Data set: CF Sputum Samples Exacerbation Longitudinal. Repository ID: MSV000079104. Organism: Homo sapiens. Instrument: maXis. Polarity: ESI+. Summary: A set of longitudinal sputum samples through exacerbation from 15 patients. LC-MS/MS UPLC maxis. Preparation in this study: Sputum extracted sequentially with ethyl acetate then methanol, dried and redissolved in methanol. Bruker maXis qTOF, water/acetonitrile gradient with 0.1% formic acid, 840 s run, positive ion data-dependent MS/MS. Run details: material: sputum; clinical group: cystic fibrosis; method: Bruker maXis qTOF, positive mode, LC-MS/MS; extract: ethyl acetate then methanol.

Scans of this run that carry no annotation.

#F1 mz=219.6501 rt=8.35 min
ProductMz | rel. int. [%]
:-: | :-:
95.092 | 24.0
98.975 | 28.4
101.001 | 17.5
109.108 | 19.9
110.979 | 17.8
112.994 | 35.1
123.120 | 19.9
131.002 | 100.0
149.011 | 55.3
200.112 | 19.3

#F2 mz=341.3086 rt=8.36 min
ProductMz | rel. int. [%]
:-: | :-:
95.084 | 33.8
97.100 | 43.8
109.103 | 100.0
111.115 | 47.8
121.100 | 32.3
124.123 | 34.3
126.106 | 39.3
137.133 | 31.8
196.184 | 34.3
220.886 | 30.3

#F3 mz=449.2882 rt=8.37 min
ProductMz | rel. int. [%]
:-: | :-:
104.992 | 27.6
133.019 | 27.6
137.018 | 27.1
153.090 | 41.7
321.209 | 33.3
329.245 | 50.0
378.851 | 30.2
381.298 | 100.0
382.298 | 43.8
390.305 | 29.2

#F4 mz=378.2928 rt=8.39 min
ProductMz | rel. int. [%]
:-: | :-:
112.028 | 59.2
149.013 | 24.8
223.051 | 67.0
245.162 | 100.0
254.166 | 20.3
267.268 | 22.2
323.228 | 29.7
341.240 | 37.3
359.249 | 37.7
378.294 | 28.5

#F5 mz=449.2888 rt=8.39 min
ProductMz | rel. int. [%]
:-: | :-:
90.976 | 22.8
209.081 | 29.9
245.152 | 32.2
342.237 | 21.9
362.252 | 21.0
364.259 | 25.0
381.303 | 100.0
382.304 | 36.2
403.280 | 26.3
446.366 | 26.8

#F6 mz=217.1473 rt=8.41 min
ProductMz | rel. int. [%]
:-: | :-:
112.989 | 33.2
119.002 | 25.9
131.002 | 100.0
148.115 | 36.0
149.013 | 59.6
167.028 | 23.6
212.914 | 29.8

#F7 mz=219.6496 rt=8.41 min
ProductMz | rel. int. [%]
:-: | :-:
98.974 | 16.8
100.994 | 12.2
109.098 | 12.2
112.992 | 26.3
131.001 | 100.0
146.102 | 13.8
149.014 | 15.1
178.122 | 14.0
178.899 | 13.8
200.929 | 17.3

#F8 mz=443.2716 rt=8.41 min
ProductMz | rel. int. [%]
:-: | :-:
116.052 | 13.6
167.072 | 14.7
323.227 | 63.0
324.234 | 13.0
332.293 | 17.9
341.240 | 94.5
342.241 | 26.8
359.252 | 100.0
360.256 | 24.3
377.261 | 36.4

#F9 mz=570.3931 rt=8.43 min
ProductMz | rel. int. [%]
:-: | :-:
176.993 | 31.0
195.004 | 11.5
321.227 | 11.5
346.955 | 11.2
357.236 | 10.4
509.338 | 20.7
527.352 | 100.0
528.350 | 46.4
529.367 | 29.5
530.375 | 14.0

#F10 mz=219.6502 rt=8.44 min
ProductMz | rel. int. [%]
:-: | :-:
109.100 | 42.5
112.991 | 47.2
131.003 | 80.3
149.012 | 100.0
150.020 | 49.6
167.978 | 15.7
193.033 | 55.1

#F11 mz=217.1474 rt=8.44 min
ProductMz | rel. int. [%]
:-: | :-:
112.992 | 50.0
119.019 | 24.3
123.109 | 35.0
131.002 | 100.0
146.047 | 44.3
149.015 | 36.4
157.128 | 55.7
161.124 | 44.3
168.043 | 36.4
200.923 | 37.1

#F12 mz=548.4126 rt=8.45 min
ProductMz | rel. int. [%]
:-: | :-:
149.129 | 12.7
155.012 | 18.1
165.092 | 23.6
198.053 | 14.7
340.230 | 16.1
376.399 | 100.0
377.399 | 34.2
394.409 | 58.1
474.370 | 21.1
545.398 | 16.9

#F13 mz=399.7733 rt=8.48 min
ProductMz | rel. int. [%]
:-: | :-:
134.087 | 39.9
163.016 | 42.3
187.061 | 40.5
209.084 | 45.4
295.197 | 47.9
321.208 | 87.1
331.180 | 42.9
331.221 | 63.8
339.226 | 100.0
357.149 | 44.8

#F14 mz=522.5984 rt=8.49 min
ProductMz | rel. int. [%]
:-: | :-:
138.059 | 9.1
236.921 | 9.4
240.022 | 12.4
270.318 | 8.5
292.913 | 8.0
349.369 | 9.7
350.367 | 9.5
351.375 | 8.0
520.307 | 8.3
522.602 | 100.0

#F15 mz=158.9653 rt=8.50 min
ProductMz | rel. int. [%]
:-: | :-:
145.079 | 29.4
146.083 | 100.0

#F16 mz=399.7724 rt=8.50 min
ProductMz | rel. int. [%]
:-: | :-:
296.302 | 29.5
313.210 | 98.6
321.210 | 100.0
321.249 | 32.9
322.205 | 29.5
323.199 | 30.5
331.219 | 55.7
332.899 | 42.4
339.222 | 83.8
370.273 | 43.8

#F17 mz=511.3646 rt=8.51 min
ProductMz | rel. int. [%]
:-: | :-:
124.953 | 8.4
270.992 | 7.9
275.162 | 10.8
338.881 | 10.9
359.240 | 8.2
359.270 | 10.2
461.237 | 8.6
498.838 | 8.8
508.328 | 8.2
511.368 | 100.0

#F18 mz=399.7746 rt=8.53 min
ProductMz | rel. int. [%]
:-: | :-:
87.102 | 30.8
146.989 | 30.3
150.047 | 30.8
295.195 | 43.3
321.208 | 56.2
331.214 | 31.3
339.225 | 100.0
339.265 | 30.8
340.233 | 36.8
398.272 | 34.8

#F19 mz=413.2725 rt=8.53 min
ProductMz | rel. int. [%]
:-: | :-:
109.104 | 37.9
121.106 | 36.3
125.001 | 54.9
136.935 | 38.5
264.136 | 39.6
331.209 | 53.9
337.201 | 57.1
339.221 | 100.0
357.238 | 35.2
368.892 | 37.4

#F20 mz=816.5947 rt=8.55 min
ProductMz | rel. int. [%]
:-: | :-:
184.076 | 71.4
185.082 | 21.1
204.098 | 22.1
264.276 | 20.8
270.981 | 24.4
286.040 | 19.2
479.329 | 19.2
507.257 | 19.5
758.536 | 31.5
816.590 | 100.0

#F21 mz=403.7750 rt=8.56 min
ProductMz | rel. int. [%]
:-: | :-:
107.088 | 51.8
200.948 | 47.4
240.105 | 45.6
306.188 | 47.4
316.873 | 43.8
319.201 | 45.6
331.216 | 57.0
337.221 | 55.3
344.195 | 100.0
361.213 | 78.1

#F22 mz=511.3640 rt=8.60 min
ProductMz | rel. int. [%]
:-: | :-:
168.071 | 16.9
174.946 | 18.2
246.897 | 17.2
361.162 | 21.1
371.170 | 16.9
441.259 | 22.0
445.281 | 16.6
462.336 | 17.9
478.331 | 34.5
511.361 | 100.0

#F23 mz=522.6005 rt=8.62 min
ProductMz | rel. int. [%]
:-: | :-:
125.129 | 6.3
134.022 | 7.2
156.983 | 10.3
271.320 | 6.2
295.196 | 7.5
301.045 | 6.4
388.848 | 6.5
448.357 | 6.4
520.407 | 6.9
522.601 | 100.0

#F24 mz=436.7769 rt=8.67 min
ProductMz | rel. int. [%]
:-: | :-:
224.252 | 65.3
225.244 | 62.1
236.242 | 70.5
256.039 | 63.1
264.276 | 100.0
346.744 | 83.2
355.774 | 73.7
412.759 | 60.0
428.271 | 77.9
436.774 | 67.4

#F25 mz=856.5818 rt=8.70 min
ProductMz | rel. int. [%]
:-: | :-:
104.111 | 35.5
362.942 | 33.9
463.307 | 67.2
538.841 | 36.1
636.867 | 30.6
666.325 | 38.3
680.798 | 35.0
721.727 | 33.3
725.568 | 75.0
856.572 | 100.0

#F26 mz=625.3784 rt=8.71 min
ProductMz | rel. int. [%]
:-: | :-:
168.066 | 28.7
264.271 | 100.0
265.280 | 53.0
502.494 | 30.4
503.505 | 28.2
520.509 | 40.9
616.373 | 82.0
616.881 | 29.6
622.035 | 69.0
623.035 | 36.5

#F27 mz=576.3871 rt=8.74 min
ProductMz | rel. int. [%]
:-: | :-:
133.088 | 47.7
192.945 | 35.9
226.951 | 50.0
254.145 | 52.3
360.111 | 35.9
409.773 | 37.5
439.209 | 48.4
504.343 | 36.7
573.474 | 35.9
576.388 | 100.0

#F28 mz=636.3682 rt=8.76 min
ProductMz | rel. int. [%]
:-: | :-:
158.965 | 43.0
226.958 | 69.9
362.925 | 38.2
366.150 | 33.3
633.351 | 100.0
633.863 | 92.5
634.169 | 33.9
634.446 | 40.9
634.861 | 44.1
636.372 | 37.6

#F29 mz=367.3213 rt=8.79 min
ProductMz | rel. int. [%]
:-: | :-:
123.043 | 94.9
164.933 | 76.3
231.051 | 84.8
245.875 | 40.7
253.016 | 100.0
300.889 | 71.2
320.194 | 69.5
324.241 | 86.4
340.348 | 78.0
359.255 | 84.8

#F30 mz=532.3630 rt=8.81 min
ProductMz | rel. int. [%]
:-: | :-:
177.112 | 13.0
184.073 | 13.9
262.927 | 21.1
331.180 | 12.8
383.303 | 15.1
397.236 | 19.6
400.252 | 13.0
403.772 | 12.4
510.165 | 12.8
532.362 | 100.0

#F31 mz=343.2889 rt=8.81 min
ProductMz | rel. int. [%]
:-: | :-:
184.080 | 61.1
237.242 | 38.3
240.108 | 17.9
264.272 | 100.0
266.906 | 14.2
273.169 | 21.0
280.133 | 36.4
287.300 | 18.5
341.231 | 35.8

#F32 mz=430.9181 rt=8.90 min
ProductMz | rel. int. [%]
:-: | :-:
122.096 | 27.4
154.989 | 26.5
158.966 | 60.0
159.969 | 22.8
226.952 | 100.0
249.257 | 27.4
329.213 | 22.8
386.258 | 24.6
411.793 | 24.6
429.312 | 50.2

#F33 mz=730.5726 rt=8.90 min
ProductMz | rel. int. [%]
:-: | :-:
184.075 | 100.0
307.302 | 12.2
308.302 | 16.2
338.279 | 14.3
339.294 | 68.8
340.300 | 20.1
355.261 | 13.6
589.560 | 16.9
668.494 | 12.5
669.504 | 11.4

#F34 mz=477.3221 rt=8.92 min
ProductMz | rel. int. [%]
:-: | :-:
125.060 | 23.5
135.043 | 29.9
153.055 | 100.0
171.066 | 55.2
305.175 | 21.8
365.195 | 44.8
366.199 | 23.3
417.296 | 19.7
475.328 | 37.9
477.323 | 66.5

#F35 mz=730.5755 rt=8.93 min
ProductMz | rel. int. [%]
:-: | :-:
184.076 | 100.0
226.955 | 19.9
307.293 | 15.6
337.282 | 13.1
339.292 | 56.9
340.303 | 20.1
392.289 | 13.3
589.568 | 13.6
590.571 | 12.8
668.502 | 16.0

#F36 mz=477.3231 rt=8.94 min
ProductMz | rel. int. [%]
:-: | :-:
125.060 | 47.4
135.044 | 25.4
153.057 | 100.0
171.067 | 56.7
305.174 | 52.1
365.197 | 66.1
366.191 | 23.6
417.301 | 26.7
475.333 | 29.0
477.327 | 94.0

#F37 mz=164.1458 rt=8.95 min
ProductMz | rel. int. [%]
:-: | :-:
106.061 | 20.1
120.078 | 41.7
134.096 | 94.2
135.105 | 100.0
136.110 | 22.4
148.110 | 17.8
149.120 | 21.6
164.148 | 53.7

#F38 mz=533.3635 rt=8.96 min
ProductMz | rel. int. [%]
:-: | :-:
126.057 | 37.0
138.055 | 100.0
144.066 | 28.1
168.065 | 25.7
186.074 | 68.8
204.089 | 31.7
264.271 | 56.3
282.281 | 28.6
520.513 | 57.7
521.517 | 22.8

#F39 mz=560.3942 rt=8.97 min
ProductMz | rel. int. [%]
:-: | :-:
236.132 | 47.0
254.135 | 37.5
308.909 | 31.2
388.248 | 28.8
400.874 | 24.2
448.252 | 27.7
500.369 | 27.4
500.378 | 33.0
558.367 | 42.1
560.395 | 100.0

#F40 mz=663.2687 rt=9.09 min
ProductMz | rel. int. [%]
:-: | :-:
244.943 | 44.4
388.930 | 51.3
469.696 | 33.3
565.253 | 43.9
566.251 | 38.6
621.310 | 100.0
622.313 | 49.2
644.293 | 39.7
660.288 | 70.4
660.460 | 42.8

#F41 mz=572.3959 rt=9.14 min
ProductMz | rel. int. [%]
:-: | :-:
129.993 | 17.6
136.113 | 18.6
146.979 | 17.8
248.133 | 46.5
249.135 | 16.5
266.138 | 23.5
460.263 | 29.5
512.379 | 20.7
513.375 | 17.8
572.398 | 100.0

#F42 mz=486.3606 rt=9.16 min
ProductMz | rel. int. [%]
:-: | :-:
95.090 | 44.3
99.029 | 38.9
223.066 | 46.6
265.091 | 62.6
315.712 | 38.9
341.240 | 42.0
374.231 | 100.0
423.363 | 49.6
427.365 | 43.5
486.360 | 75.6

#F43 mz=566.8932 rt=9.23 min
ProductMz | rel. int. [%]
:-: | :-:
104.105 | 36.6
147.066 | 17.2
158.967 | 52.1
184.070 | 19.4
219.104 | 15.5
226.957 | 100.0
235.126 | 17.7
294.943 | 24.8
409.821 | 15.8
529.206 | 16.3

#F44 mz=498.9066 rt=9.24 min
ProductMz | rel. int. [%]
:-: | :-:
90.973 | 19.9
103.013 | 19.1
158.967 | 100.0
175.039 | 19.1
211.095 | 22.0
226.955 | 45.5
281.137 | 22.7
294.308 | 18.4
402.222 | 18.4
497.186 | 23.1

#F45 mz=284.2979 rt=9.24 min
ProductMz | rel. int. [%]
:-: | :-:
98.098 | 59.6
112.111 | 54.2
126.979 | 35.8
140.962 | 44.9
155.069 | 40.4
184.057 | 57.8
210.222 | 40.4
222.911 | 46.8
252.273 | 30.3
266.286 | 100.0

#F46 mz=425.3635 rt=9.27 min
ProductMz | rel. int. [%]
:-: | :-:
220.937 | 14.8
222.905 | 16.4
235.130 | 18.7
240.922 | 13.4
242.926 | 15.1
279.165 | 21.3
294.038 | 15.1
343.129 | 15.1
371.258 | 13.8
425.366 | 100.0

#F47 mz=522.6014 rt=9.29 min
ProductMz | rel. int. [%]
:-: | :-:
137.057 | 3.3
138.140 | 3.4
218.124 | 3.9
243.944 | 3.3
271.320 | 3.3
366.861 | 3.2
418.932 | 3.0
445.521 | 2.7
511.236 | 4.1
522.603 | 100.0

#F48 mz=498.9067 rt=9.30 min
ProductMz | rel. int. [%]
:-: | :-:
90.976 | 20.8
158.965 | 97.4
159.966 | 34.9
226.953 | 100.0
275.179 | 17.0
301.024 | 20.8
323.876 | 17.6
362.267 | 18.9
469.213 | 22.1
497.322 | 18.6

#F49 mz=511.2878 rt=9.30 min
ProductMz | rel. int. [%]
:-: | :-:
142.939 | 100.0
155.158 | 23.5
158.969 | 24.9
258.276 | 47.4
298.924 | 32.4
309.141 | 25.8
371.795 | 30.5
386.857 | 23.5
413.261 | 22.5
509.545 | 24.4

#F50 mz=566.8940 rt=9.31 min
ProductMz | rel. int. [%]
:-: | :-:
104.113 | 13.9
156.833 | 16.8
158.965 | 33.6
226.953 | 100.0
230.946 | 13.9
235.065 | 15.2
253.075 | 14.4
371.158 | 15.7
390.857 | 21.6
564.649 | 14.1

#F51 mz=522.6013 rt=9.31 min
ProductMz | rel. int. [%]
:-: | :-:
197.077 | 2.8
280.913 | 3.7
284.282 | 2.3
347.920 | 2.4
388.997 | 2.7
426.358 | 2.7
453.203 | 2.5
488.342 | 2.4
519.826 | 2.6
522.601 | 100.0

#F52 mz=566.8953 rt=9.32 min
ProductMz | rel. int. [%]
:-: | :-:
104.109 | 24.0
111.119 | 23.1
158.965 | 28.4
159.972 | 17.4
185.114 | 15.0
226.955 | 100.0
227.955 | 24.3
235.068 | 21.9
298.880 | 23.1
482.886 | 19.5

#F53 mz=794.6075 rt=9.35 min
ProductMz | rel. int. [%]
:-: | :-:
146.981 | 5.2
164.010 | 5.2
184.074 | 100.0
185.079 | 7.5
515.411 | 6.6
605.560 | 12.3
733.530 | 8.3
735.533 | 8.8
792.615 | 5.1
794.605 | 22.8

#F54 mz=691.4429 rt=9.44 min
ProductMz | rel. int. [%]
:-: | :-:
184.077 | 82.4
200.946 | 15.4
216.923 | 19.6
270.109 | 26.8
291.145 | 15.6
519.277 | 17.4
534.834 | 16.1
629.861 | 17.4
631.426 | 30.5
691.449 | 100.0

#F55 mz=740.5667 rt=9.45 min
ProductMz | rel. int. [%]
:-: | :-:
149.132 | 10.1
184.076 | 100.0
413.269 | 16.6
514.467 | 10.1
598.821 | 10.1
639.463 | 10.5
681.491 | 14.6
681.507 | 11.2
683.504 | 13.1
740.560 | 67.2

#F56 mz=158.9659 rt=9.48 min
ProductMz | rel. int. [%]
:-: | :-:
104.052 | 33.6
144.086 | 27.7
145.078 | 100.0
146.086 | 51.3

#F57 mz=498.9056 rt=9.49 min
ProductMz | rel. int. [%]
:-: | :-:
123.041 | 15.0
140.145 | 11.3
158.964 | 100.0
159.967 | 11.0
177.096 | 13.3
226.955 | 55.4
244.258 | 11.5
283.333 | 11.5
294.943 | 11.0
496.580 | 14.8

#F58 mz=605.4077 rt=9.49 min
ProductMz | rel. int. [%]
:-: | :-:
158.965 | 15.2
200.955 | 25.9
225.078 | 18.6
226.956 | 12.5
381.160 | 12.2
433.260 | 16.0
493.282 | 33.1
545.385 | 14.9
546.389 | 17.7
605.408 | 100.0

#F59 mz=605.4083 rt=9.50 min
ProductMz | rel. int. [%]
:-: | :-:
200.954 | 22.4
207.070 | 15.9
225.079 | 23.6
321.131 | 5.6
432.254 | 5.7
433.259 | 8.0
493.286 | 12.8
545.386 | 15.3
603.445 | 9.9
605.406 | 100.0

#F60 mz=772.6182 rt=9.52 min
ProductMz | rel. int. [%]
:-: | :-:
164.009 | 12.8
184.075 | 100.0
185.078 | 8.6
226.956 | 10.5
294.937 | 7.4
697.520 | 9.6
710.524 | 7.9
731.522 | 9.6
768.578 | 8.0
770.610 | 7.9

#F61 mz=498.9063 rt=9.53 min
ProductMz | rel. int. [%]
:-: | :-:
90.976 | 22.8
158.967 | 100.0
217.105 | 22.0
226.953 | 75.2
273.300 | 21.3
295.025 | 20.9
363.185 | 24.0
496.347 | 27.6
496.546 | 20.9
497.399 | 21.7

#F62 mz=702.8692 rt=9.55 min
ProductMz | rel. int. [%]
:-: | :-:
158.968 | 19.1
184.075 | 64.5
226.955 | 100.0
339.286 | 46.8
362.929 | 41.9
430.920 | 28.1
514.463 | 23.7
515.478 | 22.6
633.121 | 16.8
639.469 | 17.5

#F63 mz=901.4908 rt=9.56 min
ProductMz | rel. int. [%]
:-: | :-:
226.956 | 39.0
293.172 | 31.6
367.376 | 33.9
387.871 | 31.6
489.755 | 28.0
502.502 | 34.4
697.525 | 100.0
698.535 | 72.0
766.591 | 45.4
768.573 | 30.7

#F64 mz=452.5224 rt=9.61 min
ProductMz | rel. int. [%]
:-: | :-:
127.040 | 9.3
135.008 | 8.9
140.983 | 9.3
226.953 | 13.0
256.313 | 10.3
301.145 | 10.6
340.877 | 11.4
371.285 | 14.5
385.171 | 11.6
452.520 | 100.0

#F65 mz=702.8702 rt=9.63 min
ProductMz | rel. int. [%]
:-: | :-:
159.972 | 17.5
184.076 | 39.6
185.084 | 17.0
226.954 | 100.0
251.966 | 17.7
294.940 | 17.2
321.158 | 20.5
339.293 | 33.1
362.930 | 28.0
700.487 | 72.3

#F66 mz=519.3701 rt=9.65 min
ProductMz | rel. int. [%]
:-: | :-:
135.001 | 8.7
184.081 | 10.1
351.179 | 9.8
382.337 | 8.7
407.246 | 58.0
408.242 | 9.4
478.109 | 9.7
517.376 | 23.5
517.424 | 9.5
519.369 | 100.0

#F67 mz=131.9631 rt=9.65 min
ProductMz | rel. int. [%]
:-: | :-:
115.060 | 35.8
117.043 | 40.8
118.067 | 100.0

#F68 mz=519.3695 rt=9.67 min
ProductMz | rel. int. [%]
:-: | :-:
158.961 | 11.1
164.088 | 14.4
382.298 | 13.2
385.182 | 12.6
407.243 | 67.6
408.243 | 19.8
462.272 | 12.0
517.225 | 17.1
517.373 | 13.8
519.368 | 100.0

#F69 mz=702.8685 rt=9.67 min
ProductMz | rel. int. [%]
:-: | :-:
158.966 | 38.4
184.076 | 54.4
226.953 | 100.0
227.958 | 17.3
230.933 | 18.0
362.932 | 53.6
363.952 | 17.3
430.910 | 29.1
612.540 | 18.3
700.475 | 42.4

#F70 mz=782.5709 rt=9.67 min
ProductMz | rel. int. [%]
:-: | :-:
184.074 | 100.0
389.316 | 13.4
597.482 | 12.0
598.504 | 11.6
721.481 | 18.0
723.497 | 17.5
724.495 | 9.9
725.529 | 12.4
780.565 | 23.7
782.575 | 19.7

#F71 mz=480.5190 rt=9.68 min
ProductMz | rel. int. [%]
:-: | :-:
99.027 | 12.5
135.008 | 13.3
208.946 | 12.5
229.237 | 12.5
256.269 | 15.1
256.297 | 13.1
257.266 | 9.8
357.236 | 12.3
373.316 | 9.9
480.517 | 100.0

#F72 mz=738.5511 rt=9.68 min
ProductMz | rel. int. [%]
:-: | :-:
158.965 | 35.4
184.076 | 52.0
185.080 | 35.9
200.957 | 30.1
622.371 | 35.9
681.491 | 32.0
699.216 | 60.2
700.224 | 48.5
722.497 | 29.6
738.562 | 100.0

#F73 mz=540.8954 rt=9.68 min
ProductMz | rel. int. [%]
:-: | :-:
123.083 | 24.8
135.007 | 56.9
162.941 | 24.8
200.956 | 100.0
204.064 | 31.7
270.982 | 24.8
333.186 | 23.8
422.876 | 25.2
464.800 | 26.2
502.493 | 33.7

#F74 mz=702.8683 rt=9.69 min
ProductMz | rel. int. [%]
:-: | :-:
184.075 | 55.8
226.955 | 100.0
294.944 | 30.9
310.174 | 19.1
339.300 | 25.7
341.299 | 18.8
362.930 | 29.8
510.291 | 22.4
519.821 | 18.6
700.488 | 26.2

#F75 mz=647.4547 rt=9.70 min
ProductMz | rel. int. [%]
:-: | :-:
104.111 | 31.5
158.968 | 47.0
200.952 | 48.5
226.952 | 53.0
242.928 | 84.0
404.845 | 31.5
493.824 | 33.5
536.331 | 37.5
645.515 | 46.5
647.455 | 100.0

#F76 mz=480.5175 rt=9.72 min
ProductMz | rel. int. [%]
:-: | :-:
140.963 | 6.5
230.927 | 6.0
256.268 | 7.5
257.276 | 6.1
284.292 | 5.9
302.853 | 5.9
312.089 | 6.7
345.241 | 7.0
413.269 | 10.1
480.517 | 100.0

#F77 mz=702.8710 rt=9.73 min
ProductMz | rel. int. [%]
:-: | :-:
111.090 | 11.9
150.127 | 11.7
184.075 | 41.7
226.953 | 100.0
294.938 | 14.6
362.931 | 25.7
430.933 | 21.8
463.265 | 12.6
530.814 | 11.9
700.479 | 20.9

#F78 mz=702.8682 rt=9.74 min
ProductMz | rel. int. [%]
:-: | :-:
150.128 | 9.5
158.965 | 15.5
184.075 | 24.2
226.954 | 100.0
228.953 | 9.8
294.939 | 11.0
294.964 | 9.7
339.294 | 16.5
362.927 | 19.0
700.496 | 16.1

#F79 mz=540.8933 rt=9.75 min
ProductMz | rel. int. [%]
:-: | :-:
129.989 | 47.2
135.003 | 57.8
158.962 | 43.5
200.954 | 100.0
202.994 | 80.1
226.952 | 64.0
251.130 | 34.2
252.867 | 34.2
538.588 | 34.8
539.271 | 43.5

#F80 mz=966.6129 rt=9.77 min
ProductMz | rel. int. [%]
:-: | :-:
226.952 | 49.4
265.964 | 27.1
420.887 | 30.9
626.857 | 25.9
697.524 | 40.3
750.260 | 32.5
766.598 | 33.3
898.633 | 100.0
899.646 | 55.6
920.613 | 36.6

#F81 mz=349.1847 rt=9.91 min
ProductMz | rel. int. [%]
:-: | :-:
129.989 | 32.0
163.075 | 25.5
184.077 | 29.0
349.183 | 100.0

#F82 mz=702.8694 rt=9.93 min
ProductMz | rel. int. [%]
:-: | :-:
150.130 | 15.2
158.961 | 14.3
184.074 | 100.0
226.953 | 68.3
264.269 | 28.8
337.279 | 18.0
339.293 | 14.8
362.927 | 35.9
520.512 | 16.9
640.469 | 12.1

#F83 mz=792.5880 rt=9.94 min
ProductMz | rel. int. [%]
:-: | :-:
146.986 | 52.3
184.075 | 100.0
226.950 | 36.5
341.314 | 39.4
722.563 | 52.3
723.564 | 53.1
730.471 | 37.8
733.524 | 39.4
735.540 | 36.5
792.585 | 85.5

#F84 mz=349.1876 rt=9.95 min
ProductMz | rel. int. [%]
:-: | :-:
124.998 | 4.0
125.065 | 22.9
160.017 | 9.5
235.102 | 17.4
291.158 | 11.6
317.199 | 15.0
349.184 | 100.0

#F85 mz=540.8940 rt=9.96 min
ProductMz | rel. int. [%]
:-: | :-:
135.003 | 33.6
197.077 | 30.0
200.955 | 100.0
264.133 | 28.1
264.266 | 29.5
266.958 | 29.5
333.248 | 29.0
507.813 | 33.6
537.598 | 31.8
538.590 | 46.5

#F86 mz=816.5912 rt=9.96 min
ProductMz | rel. int. [%]
:-: | :-:
184.076 | 68.8
208.000 | 57.1
270.981 | 68.2
405.930 | 48.0
502.857 | 69.5
503.887 | 57.1
542.937 | 72.7
746.513 | 58.4
757.526 | 100.0
812.669 | 45.5

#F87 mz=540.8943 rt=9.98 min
ProductMz | rel. int. [%]
:-: | :-:
128.965 | 19.2
135.002 | 37.4
200.954 | 100.0
270.975 | 19.9
282.326 | 25.5
283.333 | 19.9
321.188 | 23.8
425.967 | 19.2
538.393 | 19.9
538.594 | 23.5

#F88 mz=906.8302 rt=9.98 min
ProductMz | rel. int. [%]
:-: | :-:
226.953 | 70.8
294.940 | 77.0
311.156 | 39.7
362.933 | 69.6
364.943 | 38.5
430.914 | 64.0
498.895 | 100.0
705.829 | 39.1
767.556 | 41.0
795.311 | 44.7

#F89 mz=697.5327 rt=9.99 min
ProductMz | rel. int. [%]
:-: | :-:
184.075 | 100.0
226.949 | 42.7
233.232 | 24.8
264.269 | 31.4
337.273 | 29.7
339.192 | 28.3
514.466 | 32.4
515.455 | 40.7
638.462 | 83.1
639.461 | 42.4

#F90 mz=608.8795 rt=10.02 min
ProductMz | rel. int. [%]
:-: | :-:
135.005 | 49.8
200.956 | 100.0
201.961 | 26.8
226.952 | 58.2
268.952 | 28.9
270.978 | 35.2
281.130 | 25.1
443.096 | 34.3
541.903 | 27.6
565.646 | 25.5

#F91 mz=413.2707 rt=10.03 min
ProductMz | rel. int. [%]
:-: | :-:
140.964 | 81.8
144.940 | 59.1
150.131 | 100.0
205.092 | 58.2
274.189 | 40.9
300.888 | 49.1
301.145 | 42.7
353.166 | 42.7
371.139 | 51.8
413.268 | 50.0

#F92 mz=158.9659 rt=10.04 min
ProductMz | rel. int. [%]
:-: | :-:
104.050 | 40.4
115.056 | 54.4
118.061 | 53.5
124.076 | 42.1
131.966 | 31.6
141.056 | 48.2
143.070 | 38.6
145.076 | 50.9
146.088 | 100.0
156.077 | 35.1

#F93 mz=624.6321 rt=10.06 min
ProductMz | rel. int. [%]
:-: | :-:
216.923 | 32.7
226.953 | 50.0
312.293 | 36.5
314.190 | 35.8
340.186 | 30.8
340.363 | 48.5
341.362 | 56.2
554.399 | 33.8
622.030 | 66.6
624.633 | 100.0

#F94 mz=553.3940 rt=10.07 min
ProductMz | rel. int. [%]
:-: | :-:
122.098 | 36.5
128.954 | 35.8
158.967 | 31.5
216.926 | 35.1
313.182 | 100.0
518.833 | 28.0
550.627 | 67.4
551.358 | 28.7
551.646 | 38.4
553.391 | 45.5

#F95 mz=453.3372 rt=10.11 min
ProductMz | rel. int. [%]
:-: | :-:
106.951 | 7.4
180.008 | 7.6
187.040 | 100.0
188.044 | 10.5
205.040 | 9.7
209.081 | 10.3
391.230 | 11.0
412.319 | 8.6
413.273 | 8.6
413.339 | 8.7

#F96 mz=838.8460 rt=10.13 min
ProductMz | rel. int. [%]
:-: | :-:
226.955 | 100.0
294.944 | 32.4
362.933 | 53.1
430.915 | 90.3
498.914 | 34.6
708.640 | 31.6
767.571 | 32.9
768.602 | 45.2
770.578 | 38.2
835.606 | 42.1

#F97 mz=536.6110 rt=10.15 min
ProductMz | rel. int. [%]
:-: | :-:
98.987 | 20.9
109.102 | 18.0
129.988 | 45.7
150.127 | 17.7
156.983 | 15.9
158.976 | 17.7
226.950 | 18.6
262.906 | 19.8
534.825 | 18.9
536.619 | 100.0

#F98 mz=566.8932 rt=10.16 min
ProductMz | rel. int. [%]
:-: | :-:
158.964 | 43.1
203.116 | 6.7
226.953 | 100.0
227.956 | 11.2
228.959 | 8.4
272.922 | 7.8
310.326 | 6.5
376.862 | 7.0
510.831 | 9.2
565.344 | 10.4

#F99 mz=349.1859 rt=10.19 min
ProductMz | rel. int. [%]
:-: | :-:
108.079 | 18.9
144.928 | 15.3
148.935 | 16.0
216.173 | 18.2
230.060 | 16.4
262.253 | 17.8
335.143 | 21.5
347.181 | 16.7
347.330 | 20.7
349.185 | 100.0

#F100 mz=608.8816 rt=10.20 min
ProductMz | rel. int. [%]
:-: | :-:
135.007 | 20.5
155.962 | 20.8
200.955 | 100.0
226.957 | 43.0
253.102 | 20.5
270.980 | 36.2
271.981 | 24.9
282.302 | 21.2
336.930 | 46.1
606.688 | 21.2

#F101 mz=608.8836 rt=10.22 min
ProductMz | rel. int. [%]
:-: | :-:
158.963 | 37.3
200.954 | 100.0
213.118 | 28.7
226.950 | 87.8
242.922 | 27.1
263.907 | 25.9
265.966 | 32.0
270.977 | 58.3
282.318 | 44.1
404.176 | 29.2

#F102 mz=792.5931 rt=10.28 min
ProductMz | rel. int. [%]
:-: | :-:
146.986 | 32.0
184.072 | 46.8
226.958 | 23.0
588.538 | 22.0
664.477 | 22.2
723.552 | 29.9
733.520 | 78.0
734.531 | 51.3
735.532 | 31.5
792.587 | 100.0

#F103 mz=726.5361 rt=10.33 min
ProductMz | rel. int. [%]
:-: | :-:
119.085 | 100.0
164.010 | 23.5
414.350 | 24.1
540.480 | 47.6
541.479 | 22.2
548.404 | 23.2
664.479 | 57.3
665.466 | 34.9
681.480 | 26.5
723.546 | 29.2

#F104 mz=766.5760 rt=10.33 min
ProductMz | rel. int. [%]
:-: | :-:
184.076 | 81.5
226.952 | 57.0
362.936 | 28.9
430.918 | 18.9
562.533 | 20.2
583.501 | 21.5
707.507 | 100.0
708.513 | 42.9
709.499 | 20.4
766.580 | 45.8

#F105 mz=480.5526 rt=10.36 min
ProductMz | rel. int. [%]
:-: | :-:
140.959 | 6.4
162.938 | 6.6
200.949 | 7.6
209.078 | 6.0
230.931 | 6.5
301.145 | 6.3
304.258 | 6.0
372.168 | 6.5
410.934 | 6.2
480.556 | 100.0

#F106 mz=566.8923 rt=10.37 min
ProductMz | rel. int. [%]
:-: | :-:
158.964 | 44.3
226.953 | 100.0
227.960 | 10.9
228.958 | 6.6
281.080 | 6.2
281.297 | 6.3
362.923 | 7.5
402.889 | 7.7
449.233 | 6.1
563.433 | 8.3

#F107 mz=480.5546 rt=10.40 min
ProductMz | rel. int. [%]
:-: | :-:
135.003 | 4.4
140.962 | 6.8
242.287 | 4.5
243.292 | 4.3
312.882 | 4.2
320.806 | 4.2
323.872 | 4.9
413.274 | 4.2
477.744 | 4.2
480.554 | 100.0

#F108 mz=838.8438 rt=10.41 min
ProductMz | rel. int. [%]
:-: | :-:
226.954 | 55.7
430.921 | 100.0
498.907 | 38.2
566.897 | 43.5
634.884 | 41.1
694.859 | 28.9
702.872 | 48.4
766.576 | 29.3
835.609 | 34.5
836.606 | 42.3

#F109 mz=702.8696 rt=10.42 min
ProductMz | rel. int. [%]
:-: | :-:
135.002 | 10.6
158.967 | 27.1
184.075 | 70.0
185.078 | 13.8
226.953 | 100.0
227.962 | 13.3
294.939 | 10.4
337.278 | 9.0
339.294 | 23.3
362.931 | 37.3

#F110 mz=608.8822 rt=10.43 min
ProductMz | rel. int. [%]
:-: | :-:
135.004 | 48.5
158.965 | 39.2
200.953 | 100.0
231.845 | 21.3
282.317 | 46.7
283.268 | 22.0
336.928 | 34.4
499.821 | 22.0
504.477 | 22.7
578.340 | 19.6

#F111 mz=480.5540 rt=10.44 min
ProductMz | rel. int. [%]
:-: | :-:
158.966 | 3.8
208.942 | 4.1
223.095 | 3.5
242.290 | 5.0
315.220 | 3.6
318.199 | 5.9
441.238 | 4.1
446.277 | 4.8
471.863 | 4.0
480.556 | 100.0

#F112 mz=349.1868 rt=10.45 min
ProductMz | rel. int. [%]
:-: | :-:
109.970 | 1.6
125.002 | 16.5
176.141 | 14.2
221.117 | 13.2
232.060 | 11.6
247.231 | 6.2
288.195 | 11.9
300.889 | 8.0
347.222 | 14.0
349.187 | 100.0

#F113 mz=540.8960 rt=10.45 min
ProductMz | rel. int. [%]
:-: | :-:
135.005 | 19.4
200.953 | 100.0
226.951 | 23.3
254.983 | 15.5
265.965 | 29.6
270.983 | 21.1
284.047 | 14.6
336.928 | 62.4
408.826 | 14.8
537.617 | 21.9

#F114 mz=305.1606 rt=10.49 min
ProductMz | rel. int. [%]
:-: | :-:
91.058 | 44.5
136.113 | 16.8
150.130 | 43.7
179.074 | 52.1
212.241 | 47.9
223.012 | 26.9
303.186 | 32.8
305.165 | 100.0

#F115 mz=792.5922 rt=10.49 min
ProductMz | rel. int. [%]
:-: | :-:
184.073 | 21.3
200.969 | 23.3
609.524 | 26.1
610.526 | 26.8
664.467 | 24.2
723.556 | 34.4
733.523 | 59.6
734.512 | 30.2
735.520 | 24.2
792.591 | 100.0

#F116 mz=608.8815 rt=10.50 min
ProductMz | rel. int. [%]
:-: | :-:
158.962 | 34.6
200.955 | 100.0
201.969 | 17.9
226.953 | 30.2
270.981 | 54.4
282.317 | 27.4
357.149 | 22.0
404.920 | 18.9
520.595 | 25.5
588.807 | 17.9

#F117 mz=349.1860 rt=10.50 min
ProductMz | rel. int. [%]
:-: | :-:
142.956 | 18.9
150.125 | 15.8
189.140 | 21.6
215.066 | 21.2
262.257 | 17.0
269.262 | 17.4
289.175 | 18.5
332.173 | 21.6
332.253 | 19.7
349.187 | 100.0

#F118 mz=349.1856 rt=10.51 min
ProductMz | rel. int. [%]
:-: | :-:
125.005 | 17.0
142.958 | 9.7
184.078 | 18.1
213.028 | 19.9
223.131 | 13.7
291.152 | 15.1
333.077 | 12.9
347.222 | 9.4
347.263 | 15.9
349.186 | 100.0
